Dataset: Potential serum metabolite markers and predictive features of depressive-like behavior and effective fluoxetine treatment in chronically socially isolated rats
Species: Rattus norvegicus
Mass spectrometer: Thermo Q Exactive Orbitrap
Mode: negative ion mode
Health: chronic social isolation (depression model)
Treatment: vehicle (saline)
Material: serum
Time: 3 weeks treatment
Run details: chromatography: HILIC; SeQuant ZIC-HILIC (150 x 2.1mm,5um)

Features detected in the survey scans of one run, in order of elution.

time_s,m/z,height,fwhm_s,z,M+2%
30,89.0223,5.1e4,25,-,-
33,136.8928,8.2e4,25,-,-
33,177.9065,1.1e4,39,-,-
33,108.9032,9.5e3,39,-,-
37,89.0280,3.9e4,25,-,-
37,89.0028,1.4e4,25,-,-
37,89.0480,1.0e4,21,-,-
37,61.9900,8.8e3,28,-,-
37,91.0316,7.5e3,32,-,-
54,251.1311,3.1e5,13,-,-
57,267.1600,4.5e5,10,-,-
57,295.1582,4.4e5,17,-,-
57,377.1999,3.8e5,13,-,-
57,110.9771,3.1e5,20,-,-
57,475.3074,2.5e5,20,-,-
57,183.1033,2.5e5,20,-,-
57,162.9834,2.1e5,20,-,-
57,195.1032,1.4e5,17,-,-
57,503.3395,8.1e4,20,-,-
57,505.3539,5.7e4,31,-,-
57,198.0238,4.0e4,31,-,-
61,86.0001,4.0e5,13,-,-
61,158.0832,3.6e5,13,-,-
61,121.0308,3.6e5,13,-,-
61,257.1760,3.6e5,21,-,-
61,201.0570,3.2e5,20,-,-
61,231.9319,3.2e5,13,-,-
61,92.0352,3.0e5,55,-,-
61,255.1603,2.8e5,13,-,-
61,327.2176,2.7e5,17,-,-
61,145.0520,2.7e5,17,-,-
61,179.0722,2.6e5,13,-,-
61,115.0414,2.2e5,20,-,-
61,287.2225,1.9e5,17,-,-
61,167.0722,1.9e5,20,-,-
61,169.0879,1.7e5,17,-,-
61,211.1346,1.7e5,10,-,-
61,269.1757,1.6e5,17,-,-
61,277.1441,1.5e5,10,-,-
61,237.1144,1.5e5,17,-,-
